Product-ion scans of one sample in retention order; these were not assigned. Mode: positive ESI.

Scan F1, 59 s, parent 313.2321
strong (>30%): 91.0546 145.0554 178.1250 183.0958 186.0355 209.1201 232.1830 266.1877 313.2362
medium (5-30%): 81.0701 114.0944 123.0838 136.1157 141.0985 147.0784 155.1077 169.0819 187.1244 194.9774 197.0928 210.1289 217.0669 217.1958 221.1514 231.1210 233.1018 235.1795 240.1782 264.0157 269.0365 271.2617 272.1695 273.1050 294.0143 295.1950 311.1682

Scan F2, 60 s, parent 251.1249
strong (>30%): 94.0694 112.0522 127.0790 177.0255 251.1227
medium (5-30%): 99.0796 109.0631 119.0892 127.0365 130.9971 136.0739 139.0751 143.1081 151.0736 157.1071 163.0581 169.1042 170.0958 170.1243 170.9759 174.0938 175.1183 189.1339 204.0552 215.1409 216.0488 216.9380 217.1957 219.0484 222.0154 225.2202 227.0437 229.0041 234.1470 235.1306 235.1647

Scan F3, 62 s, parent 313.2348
strong (>30%): 313.2351
medium (5-30%): 85.0632 99.0519 115.0050 117.9875 127.1082 131.0426 153.1208 170.9941 179.0760 181.0501 181.0856 183.1001 183.1265 184.0963 187.1433 193.1633 199.0597 202.0552 206.0508 214.1012 217.0258 221.1543 225.0441 226.0952 227.0138 227.1186 236.9846 245.0803 248.8070 262.0617 264.0866 267.1062 289.0347 290.1207 293.0163

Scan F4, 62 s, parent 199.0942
strong (>30%): 199.0923
medium (5-30%): 93.0736 95.0878 99.0428 107.0956 122.0713 123.0430 123.9609 125.0190 126.9558 127.0141 137.0613 138.1294 140.0496 140.0825 145.1008 151.0688 155.0705 158.0005 158.9598 159.0643 163.0769 164.0802 174.9973 176.0298 177.9764 178.1462 180.0725 180.9967 181.0261 181.0475 181.0858 182.0923 182.1191 183.1020 184.0505

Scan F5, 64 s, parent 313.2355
strong (>30%): 119.0914 127.0335 183.0955 313.2337
medium (5-30%): 91.0584 95.0509 109.1005 121.1067 130.0794 149.0232 149.0596 149.0960 150.0978 153.0200 165.1030 167.1194 168.9543 169.0422 173.1298 181.0847 183.0619 184.1178 193.1163 207.1052 211.0968 212.0495 237.0581 240.1134 245.0738 251.1330 272.0808 288.9198 289.0313 295.2324 296.1041 297.1518

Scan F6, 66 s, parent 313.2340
strong (>30%): 313.2351
medium (5-30%): 91.0546 117.0544 123.0837 128.1143 131.1018 143.0700 145.0649 149.0620 155.0779 163.1114 165.1291 171.0991 173.0827 177.0361 180.0938 181.0020 183.1021 193.0887 195.1439 202.0411 207.0995 237.0275 243.0179 250.7897 263.0667 268.2055 271.2697 272.1398 277.1488 282.0708 290.0733 294.2119 295.1265 296.1520 297.1998

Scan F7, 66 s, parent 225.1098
strong (>30%): 207.1375 225.1109
medium (5-30%): 81.0683 84.0414 85.0614 93.0708 97.9667 99.0434 105.0685 109.1026 123.0859 125.0980 127.1134 137.0916 139.1202 142.9774 143.1034 146.1084 157.0922 162.0895 165.0542 167.0681 173.1220 174.0623 179.0947 180.1418 182.0842 189.1322 195.0856 201.0251 202.1033 207.1009 208.1365 209.1564 209.7543 210.1403

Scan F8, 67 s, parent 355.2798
strong (>30%): 183.0997 355.2818
medium (5-30%): 123.0661 143.1081 151.0761 165.0877 169.0810 173.0828 173.1299 181.0823 183.1319 184.0990 193.0114 195.0594 196.1143 197.0732 197.1123 201.1295 207.1024 209.1160 217.0698 222.9822 223.1366 239.0365 249.0925 254.9151 276.7242 279.8715 310.1104 313.1989 331.2220 333.0884 337.1857 339.2184 352.7220 353.2711

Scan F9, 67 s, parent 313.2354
strong (>30%): 183.0975 313.2343
medium (5-30%): 99.0460 109.0652 114.0922 121.0630 129.0499 147.1170 150.0637 155.0630 162.0746 167.0886 181.0821 183.0593 183.1481 193.1550 197.0788 199.0934 211.1704 213.0118 218.0844 237.0826 240.1012 244.0914 245.0708 246.0521 277.1245 277.2105 279.1345 281.0734 281.1068 293.1048 293.1704 293.2087 311.2282 311.2703

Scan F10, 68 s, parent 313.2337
strong (>30%): 313.2353
medium (5-30%): 114.0922 130.1565 151.0052 151.1103 153.0471 155.0680 157.1071 157.1245 165.1311 168.9956 169.0473 171.0955 174.9946 179.1106 181.1010 183.0602 183.1265 184.1024 204.0638 211.1617 212.0901 221.1661 223.0712 225.1485 252.1295 255.0849 257.0110 268.2674 276.2151 277.1410 291.0221 294.2154 295.0651 298.1396 311.1433

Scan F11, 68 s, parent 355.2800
strong (>30%): 183.0982 355.2809
medium (5-30%): 91.0527 98.9847 130.1248 138.0452 142.1181 143.1057 150.1002 153.0594 156.0672 171.0981 183.0673 184.0990 185.0713 194.0817 194.1011 195.0590 197.0815 197.1234 199.0927 203.0285 204.9991 205.0361 209.0351 210.1115 219.0190 221.0922 224.0730 233.0622 239.2240 242.1231 259.1028 260.0958 328.1823 335.1153

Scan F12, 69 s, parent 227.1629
strong (>30%): 95.0838 99.0756 106.0632 113.0562 116.0670 120.0871 123.0440 127.0756 127.1121 145.0217 146.1011 149.1282 150.0637 151.1102 152.1163 153.0858 155.1075 157.0896 164.9829 169.0835 175.1156 181.0488 182.0466 182.1190 185.0886 200.1353 203.0936 208.1020 209.0768 209.1213 209.1490 210.1143 210.1633 211.1347 211.1664 220.1030

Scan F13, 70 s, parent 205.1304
strong (>30%): 85.0247 149.0214 151.1151 161.0613 163.0631 205.1306
medium (5-30%): 97.0616 100.9884 107.0770 123.0815 125.0945 127.0768 138.0429 144.1039 144.1325 145.0840 145.1049 145.9305 149.1008 151.0739 156.9725 158.1204 162.9971 163.0403 165.0569 169.0859 170.1243 171.0616 174.0701 176.0811 178.1153 183.9641 187.0940 187.1324 188.0657 202.1032

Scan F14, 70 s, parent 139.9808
strong (>30%): 97.0648 116.9634 139.9834
medium (5-30%): 79.0210 94.0679 95.0470 97.9903 99.0836 111.0886 117.9681 118.0480 120.9885 121.0289 121.1023 121.9658 123.0572 123.0793 126.9535 132.9543 136.1713

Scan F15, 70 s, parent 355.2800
strong (>30%): 181.0814 183.0993 193.0831 212.0958 224.0848 302.0691 355.2852
medium (5-30%): 98.9827 103.0365 145.0529 183.0641 184.0962 185.1037 197.0805 198.0819 205.0390 206.0165 211.0577 213.0262 215.0301 217.0756 223.1038 225.0829 225.1067 227.0197 238.0232 241.0292 250.0943 250.9880 287.0204 304.0522 327.0991 328.0058 329.1301 331.1457 337.1746

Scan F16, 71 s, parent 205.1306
strong (>30%): 97.0676 97.0989 119.0871 124.0871 138.0430 147.0317 153.0939 157.0424 164.0752 168.1104 169.0925 170.0907 172.1060 174.0886 184.0910 187.0949 189.1203 191.0307 193.0584 205.1331
medium (5-30%): 97.9628 99.0777 122.0713 123.0815 130.0818 144.0706 144.9931 147.0664 149.0232 171.1034 178.1223 183.0082 187.9984 188.1347 189.0793 199.0569

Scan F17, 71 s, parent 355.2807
strong (>30%): 183.0990 195.0628 209.0582 276.1194 293.1219 295.0413 355.2818
medium (5-30%): 114.0880 156.0450 156.1438 165.0928 167.0835 175.1131 176.0720 181.0912 185.1103 195.0979 195.1912 196.9533 197.0844 197.1207 221.0007 223.0923 225.0771 234.0376 244.9713 247.0542 253.0490 259.1573 271.0326 272.0252 312.0952 319.0878 325.1283 335.1336 337.2077

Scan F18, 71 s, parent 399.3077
strong (>30%): 109.0985 149.0281 183.0955 199.0774 239.0815 380.1284 399.3036
medium (5-30%): 101.0944 143.0630 159.1195 194.0430 213.1105 214.0838 225.0985 225.1162 226.9959 236.1438 237.1255 237.2235 239.1196 247.0386 253.0680 254.1001 271.0228 273.1576 281.0601 298.0402 300.1581 307.1732 313.1708 326.0862 327.1640 339.0721 378.2586 383.2433 397.2236

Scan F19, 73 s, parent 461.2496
strong (>30%): 152.1115 162.9816 183.0979 203.0540 265.0569 266.0320 267.1616 274.9940 286.0817 299.1292 301.1393 302.1504 307.1105 341.0995
medium (5-30%): 173.0410 193.0437 209.0812 220.0589 258.1342 261.1100 275.1438 277.1444 279.0606 284.1548 293.2138 299.0604 301.2051 302.1230 307.1558 308.1391 340.0978 347.1735 354.0189 359.1017 386.0506 459.1823

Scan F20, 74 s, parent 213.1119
strong (>30%): 85.0687 93.0708 95.0481 95.0858 96.0459 97.0284 107.0894 109.0652 110.0703 125.9900 155.1070 163.0733 169.9403 189.0738 190.0838 195.0880 195.1189 201.0984 213.1094
medium (5-30%): 84.9569 123.0749 149.0863 151.0736 152.1090 153.0495 154.1237 159.1144 167.0704 169.0861 186.0110 189.0273 192.0927 194.0789 195.1408 198.9980 211.1415

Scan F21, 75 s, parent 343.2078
strong (>30%): 183.0999
medium (5-30%): 114.0933 118.0782 127.0544 143.1042 145.0912 153.1307 161.1193 174.0465 181.0528 183.0605 183.1480 184.1035 186.0516 188.0609 188.9890 193.1715 199.0652 199.0905 201.1087 203.0483 211.0895 223.1335 230.0914 258.0958 262.0906 263.1376 270.1658 282.2811 302.1313 309.2078 311.2176 324.1503 325.1353 341.1090 341.2728

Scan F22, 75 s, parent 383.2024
strong (>30%): 183.0992 195.0994 197.0815 223.0912 225.1135
medium (5-30%): 149.1251 171.1085 179.1053 181.0838 184.0935 198.0735 207.0336 207.1166 209.0737 214.0575 221.0301 221.0795 223.1306 224.0964 225.0710 227.0887 241.1012 241.1434 243.0643 249.0015 253.1691 255.0324 263.0893 267.1484 269.2125 272.0545 280.2207 305.0930 318.0941 344.1166 356.1803

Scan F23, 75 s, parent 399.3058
strong (>30%): 83.0872 183.0619 184.0989 225.1077 299.1554 347.1399 399.3063
medium (5-30%): 99.0460 137.0659 141.0890 157.0473 173.1350 181.0501 182.1109 183.1480 199.0989 208.1106 210.1057 215.0913 217.0727 221.0744 233.1441 241.0786 243.1170 255.0991 260.0477 266.1453 338.1098 344.0613 352.9385 356.9611 357.2466 378.1927 378.2274 381.1250 382.1192

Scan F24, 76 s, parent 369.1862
strong (>30%): 142.9369 145.0361 157.0772 165.1234 181.0810 183.1003 187.0862 195.1050 199.0035 201.0758 209.0788 210.0729 211.0949 211.1964 213.1104 215.0622 221.0803 223.0920 234.9934 237.0948 250.1101 259.1028 285.2732 288.9130 295.0957 306.9606 309.1693 311.0954 311.1764 318.9989 325.1138 337.0980 367.2137
medium (5-30%): 163.0352 169.0111 241.0693

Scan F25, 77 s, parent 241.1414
strong (>30%): 83.0510 99.0503 143.1056 154.0595 161.1344 162.1150 165.0941 176.9355 181.0848 183.0979 205.1927 241.1402
medium (5-30%): 95.0877 97.1008 126.0993 130.9834 136.9914 139.0725 141.0889 147.0807 149.0984 161.0991 163.1113 169.0447 179.1052 198.9642 199.0792 201.0475 204.0722 205.1272 219.0512 221.0684 221.1098 223.0942 224.1592 239.0815

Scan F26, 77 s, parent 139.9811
strong (>30%): 81.0718 82.0233 97.0634 111.0045 121.0629 123.0816 139.9808
medium (5-30%): 95.0470 98.9530 98.9925 101.0303 103.0607 105.0684 109.0402 112.0837 113.0572 113.0944 114.0943 114.9708 116.9674 118.0415 121.0322 121.0782 122.0228 123.0408

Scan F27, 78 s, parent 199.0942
strong (>30%): 181.0862 199.0922
medium (5-30%): 85.0687 93.0746 95.0477 95.0839 96.0556 99.0446 100.0457 107.0832 111.0800 113.0985 118.9982 121.0586 122.0735 124.0760 127.1105 135.0509 139.0726 141.0891 153.0889 153.1307 154.0423 154.1213 156.0723 156.9826 157.0150 157.0723 165.1311 176.9753 178.0852 180.0992 181.1155 181.1358 181.1732 183.1032

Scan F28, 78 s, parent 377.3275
strong (>30%): 97.1009 101.0604 113.1323 143.0701 171.0643 172.0434 180.0992 183.0934 183.1696 191.0197 195.1023 195.1217 199.0906 203.0447 203.0493 221.0213 221.0775 221.1041 223.0898 223.1485 226.0265 233.0684 238.1399 243.0459 255.0516 265.1539 277.0848 295.0003 299.8826 337.0361 339.1306 349.0874 353.1889 356.2142 356.4206 377.3275

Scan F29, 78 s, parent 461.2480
strong (>30%): 181.0234 183.0992 183.1265 184.1071 225.0711 235.0819 241.1497 253.0990 257.1035 263.1055 265.1523 283.1102 283.1515 287.0879 301.1421 302.0934 302.1406 303.1494 363.1174 398.1195 400.1689 446.1803
medium (5-30%): 107.0812 114.1241 181.0853 205.0476 217.0698 229.0342 239.0457 239.0857 245.0864 252.0538 273.1509 284.1582 320.0580 333.2002

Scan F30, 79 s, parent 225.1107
strong (>30%): 207.1385 225.1093
medium (5-30%): 81.0675 95.0839 99.0421 101.0624 109.0706 121.1040 125.9566 127.0746 135.1133 142.0921 146.0387 149.1011 149.1314 150.0979 159.9626 167.0649 167.1067 173.0593 173.1351 179.0016 185.0849 189.0465 191.1420 192.1259 195.0440 195.1356 207.0986 208.1365 209.0754 209.1124 209.1526 211.0954 214.0518 215.1498

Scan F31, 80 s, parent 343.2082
strong (>30%): 183.0983
medium (5-30%): 97.0617 121.0608 160.1015 161.1017 165.0264 165.0877 169.0474 170.0699 173.0619 179.0921 180.0538 181.0819 184.1045 204.0497 209.1559 210.0885 213.0815 227.0558 229.1155 241.0787 241.1127 244.0977 258.0065 280.1543 283.0768 295.1403 301.1453 303.1171 315.0523 319.0168 319.0736 321.1295 325.0746 341.2627 341.3455

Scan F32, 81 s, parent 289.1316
strong (>30%): 123.0434 139.0382 289.1311
medium (5-30%): 85.0614 85.0999 89.0567 118.9743 119.0849 121.0979 124.0827 132.1007 163.0429 174.9316 175.1157 179.0867 185.1200 195.0495 202.1259 205.0931 207.0696 209.0869 212.0611 219.0249 230.0825 231.0937 233.0835 235.1001 247.0166 247.0708 248.1083 252.0917 253.1027 267.9986 271.1111 283.0366 287.1317

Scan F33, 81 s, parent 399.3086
strong (>30%): 183.0990 199.0702 223.0950 224.0909 239.0895 299.1613 399.3047
medium (5-30%): 123.0550 125.0945 159.0417 201.1463 207.0991 209.0743 222.0866 226.0862 227.0588 237.0734 237.1132 238.1460 240.0894 241.1052 241.9777 242.0767 249.0611 254.0968 255.1222 263.1248 269.1604 301.0197 305.0931 317.1659 324.0931 349.1357 356.9912 360.1909 383.2471

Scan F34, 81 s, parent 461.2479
strong (>30%): 183.1002 200.0454 301.1421
medium (5-30%): 97.0284 139.0796 143.1057 145.1032 181.0876 184.1017 197.0844 199.0653 205.0561 210.0625 213.1133 223.0891 235.0849 239.0396 243.1357 247.1041 248.1271 254.1317 255.0833 263.0861 268.2186 274.2066 275.0269 289.1091 289.1362 299.1153 305.0931 305.1313 307.1488 337.1492 347.1771 413.0890 459.1524

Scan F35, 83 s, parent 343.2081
strong (>30%): 183.0983 301.1371
medium (5-30%): 161.0058 171.1007 181.0528 181.0834 181.1304 182.0841 185.0767 195.0689 196.0809 197.0760 198.1267 199.1005 200.0369 200.0960 203.0483 209.0811 214.0808 223.1425 225.0441 239.0211 243.0086 245.0427 251.1266 253.1027 293.2102 299.2081 307.1876 308.9946 321.0403 323.1382 324.1968 326.1721 341.2351 341.2657

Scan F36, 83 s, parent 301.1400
strong (>30%): 301.1414
medium (5-30%): 81.0718 83.0455 101.0623 107.0811 116.0777 117.0715 123.0836 135.1178 150.1391 154.0866 155.0605 165.1029 173.1324 175.0577 191.1047 199.0792 203.1077 207.1308 211.0605 213.0436 215.0242 220.0823 222.0775 223.0741 238.0569 241.2113 255.0641 255.2261 259.0707 260.9878 261.0424 263.7087 265.1440 276.2546 299.2561

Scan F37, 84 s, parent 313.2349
strong (>30%): 313.2355
medium (5-30%): 99.0816 121.0979 137.0938 149.0231 153.0519 154.0916 155.0827 156.0995 159.9983 160.1190 163.0758 171.1162 181.1624 182.0787 183.0601 183.0989 184.0072 184.0998 193.0637 195.0924 199.0932 213.1509 225.1156 247.0509 253.0741 254.2456 262.0423 266.1777 275.0663 277.1111 285.0836 285.1172 286.0478 290.9813 295.0615

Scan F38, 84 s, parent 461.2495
strong (>30%): 301.1424 302.1465
medium (5-30%): 91.0375 107.0823 158.0854 171.0330 181.0919 182.0868 183.1004 184.1128 193.1162 200.0903 219.0042 219.0719 223.1008 227.0916 230.0461 235.0385 251.0825 259.0643 261.0424 261.1066 264.0672 267.1451 268.0231 269.2091 271.1371 277.0681 281.1332 281.2866 303.1169 305.1381 315.0450 315.1755 359.0562 409.3557

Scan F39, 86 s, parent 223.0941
strong (>30%): 223.0965
medium (5-30%): 95.0509 99.0796 109.0673 111.0486 114.0965 129.0927 135.0762 149.0523 149.0960 161.0966 163.0378 163.0809 163.1038 165.0646 167.1091 171.0149 176.9779 177.0572 179.1346 181.0678 182.9839 183.0727 183.0995 187.0971 195.1355 200.0679 200.9777 202.0439 203.0710 205.0817 205.1187 206.1079 207.1395 211.1126 221.1247

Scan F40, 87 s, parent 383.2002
strong (>30%): 183.0991 223.0961 251.1298
medium (5-30%): 156.1467 157.1171 181.0847 184.1038 187.0835 188.0719 191.0718 193.0804 195.0883 199.0899 210.1115 211.1006 224.1087 225.0173 225.1103 225.1575 227.0885 233.0683 240.1042 261.0585 266.9795 270.1397 274.1703 274.9906 285.0669 291.1577 314.2094 332.2283 343.1291 353.9738 365.2913 367.2888 383.2016

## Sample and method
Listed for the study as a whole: Homo sapiens, environmental samples
Mass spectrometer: maXis
Preparation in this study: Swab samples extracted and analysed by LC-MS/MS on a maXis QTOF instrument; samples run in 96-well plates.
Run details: material: house floor surface
Dataset: Amazon skin and environmental samples
Repository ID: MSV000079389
